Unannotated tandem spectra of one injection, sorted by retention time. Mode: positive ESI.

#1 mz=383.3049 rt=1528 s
155.134|19
219.147|4
253.319|4
257.263|9
261.287|9
299.353|4
327.359|100

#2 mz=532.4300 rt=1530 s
265.239|6
377.437|29
391.433|5
419.471|24
420.453|100
473.496|6
474.488|4
476.513|4
487.520|6
513.738|7
514.572|21
515.487|8

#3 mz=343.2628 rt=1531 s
189.235|12
217.241|100
217.847|11
287.311|78
288.036|5
326.401|4

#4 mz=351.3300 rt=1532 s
123.137|65
149.175|26
151.194|65
193.245|24
205.255|23
211.241|21
225.248|26
229.253|26
235.282|22
239.292|100
249.301|25
267.335|26
295.351|41
310.344|80

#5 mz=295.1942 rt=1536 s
109.124|100
137.131|74
167.193|16
169.156|21
183.204|40
196.211|65
207.250|40
217.236|29
239.283|93
249.284|83
278.316|98

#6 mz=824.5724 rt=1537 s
171.136|19
199.133|3
227.259|100
431.386|4
487.469|4
806.913|9
807.768|48

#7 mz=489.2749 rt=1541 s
359.255|6
415.336|13
433.336|100
471.466|23

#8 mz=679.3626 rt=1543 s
184.194|100
185.224|13
505.673|7
567.651|18
574.628|8
619.823|14
621.653|34
622.790|15
623.760|10
634.741|7
647.765|12
660.864|19
661.693|51
662.712|30

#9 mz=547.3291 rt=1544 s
427.445|7
435.672|9
485.560|11
486.588|9
487.514|48
488.515|21
489.650|15
491.590|7
503.497|21
504.515|12
511.691|9
528.686|31
529.620|100
530.615|18

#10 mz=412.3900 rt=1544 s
128.115|9
306.177|10
308.239|12
322.680|9
334.063|7
335.384|10
356.414|73
357.365|10
365.779|11
369.751|8
370.672|18
379.676|7
395.430|100
396.250|11

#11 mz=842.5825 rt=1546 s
309.366|100
310.006|13
335.402|3
353.435|7
560.709|6
561.673|5
657.808|35
824.679|5
825.760|9

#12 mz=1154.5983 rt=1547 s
558.603|18
577.864|24
650.437|23
848.718|19
865.888|21
884.677|21
897.558|24
1042.300|22
1097.051|35
1106.122|31
1108.865|28
1136.645|61
1137.508|67
1138.123|100

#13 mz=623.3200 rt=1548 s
434.158|1
565.247|1
566.250|11
567.254|9
623.316|100

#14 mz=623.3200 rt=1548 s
565.538|13
566.522|100
567.475|30

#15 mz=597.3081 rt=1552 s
341.314|29
484.678|12
521.748|10
536.653|14
537.674|38
538.791|11
539.666|24
540.446|31
541.408|67
552.610|12
565.672|15
578.659|53
579.631|100
580.490|30

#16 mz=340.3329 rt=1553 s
111.147|7
172.128|7
218.211|8
238.204|10
262.255|6
268.174|9
304.362|31
308.334|8
323.384|100

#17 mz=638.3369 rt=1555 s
100.112|12
337.023|4
393.085|10
394.090|7
470.118|3
525.178|9
526.183|30
581.241|15
582.245|100

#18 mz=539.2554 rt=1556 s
159.168|37
175.051|12
231.181|30
253.246|16
445.476|4
483.370|100
520.604|6
521.627|50
522.577|21

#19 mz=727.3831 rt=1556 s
146.982|7
184.074|5
369.182|26
543.397|17
543.494|3
544.396|7
557.206|11
613.268|91
628.540|4
669.330|100

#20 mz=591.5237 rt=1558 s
213.146|1
325.271|2
367.269|15
437.395|6
479.394|30
519.475|1
576.496|1
591.518|100

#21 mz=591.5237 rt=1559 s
213.219|4
335.377|5
367.423|100
368.232|4
477.731|5
480.574|9
519.666|12
533.601|5
535.581|3
573.567|21
574.605|8
576.697|12
580.106|5

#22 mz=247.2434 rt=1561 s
107.090|9
109.131|22
121.158|46
124.109|4
125.146|6
135.169|89
149.132|100
149.916|5
178.082|4
205.256|42
206.053|3
219.223|19
229.257|68
247.244|8

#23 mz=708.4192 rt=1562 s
184.150|25
546.523|16
595.677|15
621.549|100
632.641|14
647.711|18
648.767|36
649.751|16
650.760|20
663.676|49
690.005|37
690.770|86
691.788|26
700.266|14

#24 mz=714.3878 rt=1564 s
301.155|3
369.182|41
557.205|18
613.268|100
669.330|94

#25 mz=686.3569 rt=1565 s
429.338|6
430.265|4
431.234|13
489.500|14
514.587|8
573.643|8
574.589|72
626.703|100
627.783|3
628.706|4
651.741|4
667.783|4
668.730|16
669.713|11

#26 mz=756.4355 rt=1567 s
100.111|4
125.000|4
140.142|8
146.981|9
181.025|11
184.073|100
283.264|4
313.121|6
369.182|45
448.709|4
551.500|4
557.204|17
613.267|40
669.331|13

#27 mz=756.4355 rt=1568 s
644.802|3
669.547|100
696.706|6
697.677|5
738.643|12
739.852|3

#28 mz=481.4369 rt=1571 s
359.382|4
379.300|6
407.500|10
423.495|13
425.422|23
435.519|9
463.551|100
464.487|14

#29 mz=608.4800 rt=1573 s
496.656|15
561.761|8
591.607|100
592.306|6

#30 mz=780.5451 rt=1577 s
171.143|39
227.247|100
431.379|3
487.430|5
721.713|7
763.591|53

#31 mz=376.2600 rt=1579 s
131.038|28
149.184|28
152.200|29
208.147|29
209.234|39
235.182|34
263.261|45
301.717|32
316.293|36
340.416|100

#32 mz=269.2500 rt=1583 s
116.153|5
121.028|15
137.171|12
149.074|8
159.202|12
165.098|5
185.059|11
213.273|9
227.226|20
241.241|25
245.170|11
249.181|9
251.297|100
252.294|17

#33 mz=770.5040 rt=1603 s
184.073|6
293.185|17
364.201|6
365.185|8
376.259|100
382.212|40
383.196|12
399.238|18
409.223|9
465.284|23
466.269|65
483.295|32
549.341|9
567.352|7

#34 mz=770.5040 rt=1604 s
293.333|5
376.381|70
465.443|12
466.426|100
549.485|24
567.552|96
629.629|4
668.593|88
669.441|4
711.822|4
752.841|8
753.781|4

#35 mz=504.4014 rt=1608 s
138.124|10
321.348|23
361.330|11
364.399|15
377.298|32
378.290|24
391.397|12
392.388|72
444.517|12
459.465|17
476.541|100
485.491|17
486.529|40
487.461|48

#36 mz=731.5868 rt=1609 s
98.096|14
140.107|13
184.073|17
311.219|12
464.363|9
465.342|82
490.350|12
516.402|9
533.405|100
577.467|56
618.480|10
619.466|72
645.529|16
731.591|39

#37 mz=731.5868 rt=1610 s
466.548|3
533.594|11
577.676|4
578.706|3
618.743|15
619.686|100
645.740|11

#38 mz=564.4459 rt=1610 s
105.033|4
117.070|3
133.086|4
138.127|4
140.143|9
309.278|57
310.281|100
453.336|5
531.269|3

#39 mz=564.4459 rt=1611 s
546.901|6
547.699|34
548.616|100
549.281|4

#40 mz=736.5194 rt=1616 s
171.170|55
581.690|3
654.722|5
718.128|5
719.039|21
719.726|100

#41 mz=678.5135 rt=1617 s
133.086|2
184.073|15
309.278|2
470.408|3
475.397|2
517.409|5
524.390|3
557.477|5
566.388|13
573.472|4
631.514|4
646.488|21
663.489|2
678.513|100

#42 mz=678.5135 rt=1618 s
184.166|6
517.589|11
524.571|7
557.670|11
566.621|100
573.663|14
575.457|5
603.714|8
618.812|5
631.716|11
646.734|34
660.727|14
661.702|25
670.197|6

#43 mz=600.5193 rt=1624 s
334.399|11
376.437|100
377.068|11
461.678|9
465.510|21
487.717|29
489.575|19
502.727|8
528.667|16
537.700|8
581.924|9
582.791|38
583.596|79
585.695|16

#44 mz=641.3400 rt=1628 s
191.195|9
193.137|93
193.768|10
295.234|17
297.259|10
313.252|72
397.361|19
399.390|30
401.399|100
501.456|40
503.490|13
521.498|44
596.624|14
623.660|14

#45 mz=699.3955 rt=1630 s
586.661|28
587.824|37
597.632|38
600.763|61
601.777|39
626.709|23
639.744|42
641.722|44
656.368|34
657.560|54
663.624|28
680.819|35
681.760|100
682.643|28

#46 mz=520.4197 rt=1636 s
309.382|10
502.868|12
503.548|100
504.185|4

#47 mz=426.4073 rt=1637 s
172.210|4
179.082|4
183.204|6
185.126|4
322.370|5
365.395|5
366.404|26
369.377|12
370.358|54
381.427|22
390.419|9
391.452|26
407.679|21
409.442|100

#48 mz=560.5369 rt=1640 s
140.145|75
336.412|70
422.402|25
455.663|10
461.233|10
497.575|14
503.733|14
504.736|12
515.582|14
524.588|17
525.615|17
541.830|30
542.635|100
543.572|51

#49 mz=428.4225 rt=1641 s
270.332|7
311.376|36
316.389|5
319.022|8
344.403|4
372.345|100
381.466|5
386.332|5
392.478|8
398.479|5
400.424|4
409.475|6
410.479|91
411.433|57

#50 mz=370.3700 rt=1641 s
95.085|3
109.101|5
161.133|4
282.314|4
340.356|7
341.360|12
342.363|100
352.388|10

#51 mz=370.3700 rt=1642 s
147.093|5
161.204|9
164.098|4
195.141|13
258.289|10
274.344|5
295.280|7
307.257|11
314.345|27
325.298|4
328.997|32
334.737|9
353.416|100

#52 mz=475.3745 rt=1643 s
101.115|12
198.251|5
205.188|12
355.108|14
363.408|12
401.411|6
417.486|11
418.408|6
419.394|47
430.525|6
440.457|5
456.557|21
457.559|100
458.476|29

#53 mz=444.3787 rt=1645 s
216.131|7
313.389|9
315.722|9
324.385|13
358.757|9
381.417|29
382.680|6
385.678|7
388.451|41
399.730|29
408.398|8
412.483|15
414.744|10
427.450|100

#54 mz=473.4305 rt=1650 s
327.226|5
347.339|9
351.322|6
385.455|7
399.453|6
413.413|9
415.498|14
417.387|100
418.317|8
427.691|7
429.497|7
437.698|10
445.657|8
456.558|37

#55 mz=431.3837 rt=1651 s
149.169|5
191.189|6
226.287|7
227.258|3
243.103|6
244.248|100
245.241|12
293.302|4
311.345|13
375.321|4
385.675|4
413.392|15

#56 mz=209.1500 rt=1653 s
81.116|7
109.137|4
125.133|5
147.154|5
149.160|12
167.193|3
191.235|100

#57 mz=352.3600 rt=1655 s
111.110|16
125.123|9
139.156|6
142.147|43
156.202|14
170.188|31
184.227|34
212.265|63
226.265|80
240.296|100
254.298|90
268.325|87
334.414|52
335.392|19

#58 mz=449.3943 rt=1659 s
165.210|4
337.419|5
393.284|19
403.473|4
417.460|9
431.498|100
432.497|7

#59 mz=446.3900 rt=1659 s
234.101|5
320.343|9
341.277|7
342.342|5
345.336|8
346.389|6
368.368|6
373.440|10
390.402|16
410.481|9
414.662|7
427.709|14
428.516|100
430.341|29

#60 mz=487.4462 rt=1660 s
427.446|9
429.485|5
431.406|8
445.378|100
445.996|6
451.456|5
468.563|3
469.535|24
470.445|12

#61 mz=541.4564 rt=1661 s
156.142|96
313.276|19
335.245|29
376.224|20
376.959|12
421.459|12
435.727|10
440.496|15
467.553|11
478.687|13
485.392|27
506.989|17
523.513|100
524.578|50

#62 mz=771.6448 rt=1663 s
487.233|17
617.733|20
630.872|21
659.679|100
684.753|19
705.652|16
711.641|21
713.735|15
715.586|19
727.789|20
739.869|23
753.776|52
754.720|16
756.496|21

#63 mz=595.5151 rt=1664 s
476.561|7
477.488|13
510.505|75
511.540|100
521.596|7
535.581|15
537.677|20
539.322|25
540.269|8
550.613|7
559.705|7
576.975|10
577.672|44
578.604|10

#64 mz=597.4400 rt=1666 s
439.491|7
445.821|7
509.607|8
512.584|13
523.586|11
534.754|12
537.647|29
539.612|18
540.544|21
541.465|46
552.613|14
579.581|75
580.593|100
581.557|10

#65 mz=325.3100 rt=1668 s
95.086|36
97.101|22
109.101|46
111.080|15
111.117|21
121.101|16
123.117|45
129.091|28
137.132|29
149.132|13
157.122|17
269.153|15
307.298|17
325.306|100

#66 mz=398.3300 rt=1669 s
249.297|4
379.447|13
381.443|100

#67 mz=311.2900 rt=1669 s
109.107|51
135.129|22
143.138|29
149.187|47
167.110|60
181.130|15
205.259|21
207.222|23
219.235|28
227.267|13
233.220|37
240.258|13
255.175|100
261.267|15

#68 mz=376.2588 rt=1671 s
124.090|14
149.195|18
170.003|15
203.249|19
218.082|15
231.273|16
234.274|17
236.259|58
246.285|20
277.340|31
293.325|100
302.345|44
331.289|17

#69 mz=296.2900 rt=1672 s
57.072|15
95.105|7
111.131|100
114.133|17
125.866|8
138.038|21
139.160|36
142.183|61
170.186|93
170.890|10
197.218|6
199.206|14
255.145|8
264.185|7

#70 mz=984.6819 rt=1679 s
199.256|44
243.274|8
287.341|8
331.382|14
459.539|8
503.576|8
531.657|9
741.749|6
769.819|5
872.017|6
949.979|9
966.203|5
967.027|15
967.929|100

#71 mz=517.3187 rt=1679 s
117.091|7
321.273|23
323.297|51
377.418|8
391.458|11
404.381|7
405.383|9
443.473|10
459.450|13
461.518|22
471.529|8
476.458|15
481.650|10
499.587|100

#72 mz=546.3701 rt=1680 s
447.483|7
459.463|78
483.671|11
487.561|18
488.658|14
489.566|40
490.480|25
500.785|7
510.770|11
511.736|9
527.649|54
528.685|96
529.577|100
536.943|7

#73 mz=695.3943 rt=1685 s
594.747|10
595.649|4
597.686|3
635.735|6
637.540|100
638.226|5
639.488|4
677.679|7

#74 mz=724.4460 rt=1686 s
120.966|7
123.117|5
133.086|8
146.981|5
184.073|9
227.201|15
309.276|11
353.188|14
581.278|37
603.543|13
604.540|7
625.520|12
637.341|100
724.449|13

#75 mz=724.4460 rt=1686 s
227.281|4
625.718|12
626.738|6
637.539|100
705.798|3
706.736|10
707.676|3
715.125|6
715.815|3

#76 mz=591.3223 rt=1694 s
383.194|6
479.540|8
503.601|7
529.781|9
531.561|13
533.673|15
543.540|12
545.614|15
546.679|6
555.688|9
559.530|100
572.692|19
573.674|73
574.649|23

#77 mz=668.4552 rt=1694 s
113.107|4
138.127|6
181.026|14
245.093|5
283.109|4
301.155|13
313.119|10
369.182|79
501.143|6
557.206|41
613.268|100

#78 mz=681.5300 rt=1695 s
355.881|5
547.172|17
561.689|4
594.672|100
595.571|5
621.737|7
623.776|6
625.293|5
629.209|5
649.825|6
651.349|8
663.740|17
664.747|5
673.273|95

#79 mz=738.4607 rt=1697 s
595.655|8
606.719|6
625.784|6
626.916|7
637.536|100
638.751|9
639.663|6
653.899|6
664.786|8
678.819|14
680.737|10
706.750|11
720.610|42
721.827|14

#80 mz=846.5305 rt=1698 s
210.244|100
227.246|18
228.251|6
637.538|28
660.874|6
661.839|92
733.856|8
734.748|7
759.819|4
761.700|7
786.570|4
827.953|5
828.753|15
829.819|8

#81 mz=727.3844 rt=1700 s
614.680|17
628.745|86
629.763|33
639.631|35
640.646|27
653.704|22
667.687|77
668.727|58
669.615|38
691.536|20
695.728|18
708.772|68
709.773|100
710.784|29

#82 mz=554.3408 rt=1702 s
117.117|7
207.218|100
221.243|22
325.387|9
441.444|13
491.583|23
497.831|11
509.703|8
510.685|7
518.750|8
519.518|60
535.682|22
536.639|39
537.589|25

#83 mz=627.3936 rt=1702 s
93.047|37
123.116|36
140.144|100
184.055|42
357.145|36
399.278|48
411.756|35
448.312|44
467.316|35
476.402|99
514.378|82
515.374|93
569.448|41
570.445|49

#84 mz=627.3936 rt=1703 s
472.653|16
476.574|20
514.576|77
515.572|100
542.428|21
551.596|16
567.511|23
569.578|60
570.674|27
571.686|24
597.720|14
609.104|31
609.717|85
610.593|70

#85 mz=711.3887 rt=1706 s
591.471|12
594.496|12
595.616|36
596.743|8
637.714|8
650.740|7
651.686|14
652.917|10
653.561|100
654.624|9
674.851|10
692.812|17
693.798|28
694.619|15

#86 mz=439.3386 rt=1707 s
123.157|5
185.220|4
197.209|9
337.271|12
365.437|19
369.455|5
379.397|13
380.388|12
382.423|4
383.360|40
393.428|8
398.435|4
421.484|100
422.488|11

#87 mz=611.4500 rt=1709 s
149.045|15
221.084|23
222.085|11
239.094|11
240.094|8
281.051|8
282.051|8
285.008|12
286.010|8
299.062|12
300.062|11
355.069|75
356.070|100
416.036|11

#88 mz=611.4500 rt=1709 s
355.176|13
356.171|21
593.835|11
594.583|100
595.414|4

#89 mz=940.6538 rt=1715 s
199.176|44
227.239|100
331.322|3
359.406|3
487.435|3
531.500|4
566.313|37
584.390|4
923.224|10
923.897|27

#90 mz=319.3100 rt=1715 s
95.131|4
135.142|14
149.082|9
151.194|11
163.096|6
175.173|10
191.206|5
193.235|7
203.202|6
217.278|6
219.257|5
245.255|25
273.287|3
301.364|100

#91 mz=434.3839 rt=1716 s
123.140|11
152.173|4
167.130|4
192.226|6
321.130|4
323.084|7
377.452|5
378.401|11
388.829|5
390.381|4
402.454|5
416.513|100
417.472|65
426.261|4

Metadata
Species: Homo sapiens
MS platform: LTQ Orbitrap Velos
Preparation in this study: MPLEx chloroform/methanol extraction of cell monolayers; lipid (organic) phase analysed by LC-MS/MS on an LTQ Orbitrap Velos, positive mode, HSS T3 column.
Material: primary human airway epithelial cells
Treatment: icMERS-CoV infection
Method: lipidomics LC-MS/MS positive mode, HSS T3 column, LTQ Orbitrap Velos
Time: 48 h
Project: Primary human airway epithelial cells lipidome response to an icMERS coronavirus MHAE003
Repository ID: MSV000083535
